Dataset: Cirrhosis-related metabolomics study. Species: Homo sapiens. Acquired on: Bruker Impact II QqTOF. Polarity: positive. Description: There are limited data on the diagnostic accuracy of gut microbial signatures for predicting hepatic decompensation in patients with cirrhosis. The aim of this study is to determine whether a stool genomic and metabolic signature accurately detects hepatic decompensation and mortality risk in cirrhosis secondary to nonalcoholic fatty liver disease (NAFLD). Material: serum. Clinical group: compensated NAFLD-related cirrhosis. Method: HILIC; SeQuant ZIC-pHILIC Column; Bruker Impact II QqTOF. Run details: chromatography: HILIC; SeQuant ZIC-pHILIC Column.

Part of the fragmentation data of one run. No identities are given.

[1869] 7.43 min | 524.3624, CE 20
minor [<10%]: 185.076,506.360,105.111,86.096,507.364,258.109
major [>30%]: 184.072,104.107,522.355

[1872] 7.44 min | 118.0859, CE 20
major [>30%]: 118.086

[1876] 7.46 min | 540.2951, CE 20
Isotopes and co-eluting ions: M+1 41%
major [>30%]: 393.242,313.275,155.009,394.247,184.073,538.383

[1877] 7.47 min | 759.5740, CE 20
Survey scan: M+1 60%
major [>30%]: 184.072,759.574

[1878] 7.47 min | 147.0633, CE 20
major [>30%]: 84.045,130.049

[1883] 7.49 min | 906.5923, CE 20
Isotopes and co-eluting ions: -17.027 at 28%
minor [<10%]: 498.342
moderate [10-30%]: 497.342
major [>30%]: 496.340

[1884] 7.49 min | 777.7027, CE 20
major [>30%]: 761.464,496.343

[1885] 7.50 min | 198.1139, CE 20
major [>30%]: 114.055

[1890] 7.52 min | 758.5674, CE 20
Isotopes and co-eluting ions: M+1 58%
major [>30%]: 758.568,184.072

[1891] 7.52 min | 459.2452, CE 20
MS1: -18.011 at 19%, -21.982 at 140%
major [>30%]: 422.280

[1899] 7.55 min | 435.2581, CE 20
major [>30%]: 337.275,155.010,339.291,419.258,263.235,417.238

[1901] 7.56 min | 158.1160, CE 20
major [>30%]: 158.117

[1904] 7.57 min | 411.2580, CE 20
major [>30%]: 313.276,155.010,393.242

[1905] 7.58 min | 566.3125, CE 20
major [>30%]: 155.009,419.257,339.290,337.274,417.234

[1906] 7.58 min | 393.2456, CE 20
major [>30%]: 155.010

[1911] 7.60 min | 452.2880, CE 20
minor [<10%]: 265.250,109.101,264.238,81.069,341.304
moderate [10-30%]: 173.020,98.984,95.085,418.244,245.224,340.292
major [>30%]: 337.275,155.009,417.241,419.256,339.290,263.236,338.278

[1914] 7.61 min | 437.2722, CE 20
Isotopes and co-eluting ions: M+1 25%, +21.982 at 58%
major [>30%]: 155.009,337.275,339.288,98.984

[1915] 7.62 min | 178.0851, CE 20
major [>30%]: 178.086

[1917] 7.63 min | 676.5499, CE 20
moderate [10-30%]: 676.551
major [>30%]: 184.073

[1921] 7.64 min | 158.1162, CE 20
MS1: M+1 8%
major [>30%]: 158.116

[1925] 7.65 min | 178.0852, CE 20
major [>30%]: 178.086

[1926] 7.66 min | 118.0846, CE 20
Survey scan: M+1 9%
major [>30%]: 118.086

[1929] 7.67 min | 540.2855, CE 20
moderate [10-30%]: 394.245,314.279,239.236,104.107,184.073
major [>30%]: 393.242,313.273,155.009

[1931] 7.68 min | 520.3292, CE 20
minor [<10%]: 506.362,504.348,86.097,518.323,185.077,258.109,105.111,459.250,341.307
major [>30%]: 184.072,104.107

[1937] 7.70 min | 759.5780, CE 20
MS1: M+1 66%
major [>30%]: 184.072,759.573

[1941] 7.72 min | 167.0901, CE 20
major [>30%]: 120.079

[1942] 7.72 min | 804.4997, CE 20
major [>30%]: 184.073

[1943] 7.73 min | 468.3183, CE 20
major [>30%]: 104.108,184.072,313.272,393.238

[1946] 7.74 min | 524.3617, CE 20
minor [<10%]: 506.362,185.076,105.111,86.097,258.110,507.362
major [>30%]: 184.072,104.107,522.356

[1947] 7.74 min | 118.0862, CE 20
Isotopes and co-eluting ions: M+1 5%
moderate [10-30%]: 72.081
major [>30%]: 118.086

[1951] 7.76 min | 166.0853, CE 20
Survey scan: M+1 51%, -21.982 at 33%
major [>30%]: 120.081

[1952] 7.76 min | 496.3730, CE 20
minor [<10%]: 478.331,185.076,105.111,86.097,479.335,313.274
major [>30%]: 184.072,104.107

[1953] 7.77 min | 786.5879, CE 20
major [>30%]: 184.072,784.585

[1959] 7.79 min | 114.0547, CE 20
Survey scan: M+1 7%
major [>30%]: 68.049

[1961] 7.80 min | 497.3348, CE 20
minor [<10%]: 185.076,478.331,105.111,86.096,258.110,479.332
major [>30%]: 184.072,104.107

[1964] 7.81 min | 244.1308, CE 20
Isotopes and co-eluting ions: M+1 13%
moderate [10-30%]: 157.098,88.076,143.084,199.131
major [>30%]: 244.133,198.127,183.100

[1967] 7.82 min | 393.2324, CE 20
major [>30%]: 155.009,95.085

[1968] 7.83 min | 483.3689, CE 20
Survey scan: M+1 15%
minor [<10%]: 481.351,86.097,105.111,124.999
moderate [10-30%]: 184.072
major [>30%]: 104.107,483.365

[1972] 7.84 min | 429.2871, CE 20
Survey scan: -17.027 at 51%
minor [<10%]: 85.101,98.984,95.085,109.102,239.237,71.086,81.069,315.283,83.085
moderate [10-30%]: 314.278,394.247,173.020
major [>30%]: 313.274,393.241,155.009

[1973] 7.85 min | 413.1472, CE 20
moderate [10-30%]: 162.039
major [>30%]: 281.100,136.061,313.274,155.009

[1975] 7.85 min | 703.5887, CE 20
minor [<10%]: 701.558,185.075,518.323,496.339
major [>30%]: 184.072

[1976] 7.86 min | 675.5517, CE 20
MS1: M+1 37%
major [>30%]: 184.072,675.544

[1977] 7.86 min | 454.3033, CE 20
moderate [10-30%]: 173.019,98.984,421.271,341.306,95.085,420.262,418.246,265.250,340.295,81.070,264.240
major [>30%]: 337.275,155.010,339.290,419.258,417.240,263.236,338.279

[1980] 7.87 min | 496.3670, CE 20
minor [<10%]: 478.330,185.076,86.096,105.111,479.333,313.274
major [>30%]: 184.072,104.107

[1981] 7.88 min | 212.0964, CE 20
major [>30%]: 212.093

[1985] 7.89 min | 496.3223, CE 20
minor [<10%]: 478.331,185.076,105.111,86.097,313.275,479.336,258.111
major [>30%]: 184.072,104.107

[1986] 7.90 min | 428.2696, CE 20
minor [<10%]: 239.237,173.021,95.086,109.101,83.085,71.086,311.258,97.100,391.224
moderate [10-30%]: 394.245,314.277,98.984
major [>30%]: 393.241,313.274,155.009

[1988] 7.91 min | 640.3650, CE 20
major [>30%]: 640.372

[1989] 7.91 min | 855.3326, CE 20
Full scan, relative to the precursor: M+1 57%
major [>30%]: 402.188,204.086,403.193,855.338

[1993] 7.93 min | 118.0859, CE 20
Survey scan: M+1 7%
major [>30%]: 118.086

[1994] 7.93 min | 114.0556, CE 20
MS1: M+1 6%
major [>30%]: 68.050

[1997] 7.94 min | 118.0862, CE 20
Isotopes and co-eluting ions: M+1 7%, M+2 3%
major [>30%]: 118.086

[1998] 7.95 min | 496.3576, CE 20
minor [<10%]: 185.076,478.330,105.111,86.097,479.334,258.110,313.274
major [>30%]: 184.072,104.107

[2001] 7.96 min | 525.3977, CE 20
minor [<10%]: 185.076,506.362,105.112,522.357,507.366,86.097,258.109
moderate [10-30%]: 523.358
major [>30%]: 184.072,104.107

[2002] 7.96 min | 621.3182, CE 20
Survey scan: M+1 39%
major [>30%]: 337.274,417.241,155.009,433.232,419.255,187.070,263.237,619.388,339.292

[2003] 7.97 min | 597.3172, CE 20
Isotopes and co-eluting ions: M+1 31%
moderate [10-30%]: 155.009,394.244,597.312
major [>30%]: 393.241,313.272,187.071

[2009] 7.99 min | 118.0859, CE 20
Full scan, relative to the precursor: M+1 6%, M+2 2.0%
major [>30%]: 118.086

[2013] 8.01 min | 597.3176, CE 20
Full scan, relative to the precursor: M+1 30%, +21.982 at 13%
moderate [10-30%]: 597.319,394.245,411.252
major [>30%]: 393.241,313.274,187.069,155.010

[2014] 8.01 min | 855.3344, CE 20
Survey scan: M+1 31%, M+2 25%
moderate [10-30%]: 403.192,855.347,564.240
major [>30%]: 402.188,204.086

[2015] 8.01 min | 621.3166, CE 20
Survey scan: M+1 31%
moderate [10-30%]: 619.389
major [>30%]: 187.069,337.274,417.240,419.257,155.009,263.237,339.287

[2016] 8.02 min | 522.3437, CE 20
minor [<10%]: 520.341,506.363,185.077,86.096,105.111,258.109,507.367,341.305
major [>30%]: 184.072,104.107

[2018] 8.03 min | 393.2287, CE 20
major [>30%]: 209.052,155.010

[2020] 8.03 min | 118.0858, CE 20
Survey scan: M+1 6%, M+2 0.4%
major [>30%]: 118.086

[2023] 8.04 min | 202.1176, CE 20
minor [<10%]: 85.049,71.061,188.076
moderate [10-30%]: 76.040
major [>30%]: 84.045,187.071

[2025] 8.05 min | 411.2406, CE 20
major [>30%]: 313.274,155.008,393.242

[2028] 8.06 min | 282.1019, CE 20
major [>30%]: 73.028,282.101

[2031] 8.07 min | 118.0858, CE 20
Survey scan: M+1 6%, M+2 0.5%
major [>30%]: 118.086

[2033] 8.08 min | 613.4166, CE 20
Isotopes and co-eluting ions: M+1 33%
moderate [10-30%]: 497.347
major [>30%]: 496.340,613.419

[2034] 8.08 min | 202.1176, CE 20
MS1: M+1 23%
minor [<10%]: 71.061,85.048,70.065
moderate [10-30%]: 76.039
major [>30%]: 84.044,187.071

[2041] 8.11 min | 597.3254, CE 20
major [>30%]: 393.241,313.275,155.008,187.071,394.246

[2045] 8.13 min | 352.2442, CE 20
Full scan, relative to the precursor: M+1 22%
minor [<10%]: 119.090,236.168,187.070
moderate [10-30%]: 235.165
major [>30%]: 118.086

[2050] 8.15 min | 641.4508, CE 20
major [>30%]: 524.375,641.451,525.371

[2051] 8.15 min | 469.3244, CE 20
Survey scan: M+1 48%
minor [<10%]: 393.242
moderate [10-30%]: 352.244,236.168
major [>30%]: 235.164,118.086

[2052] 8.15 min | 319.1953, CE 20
major [>30%]: 118.086,202.118
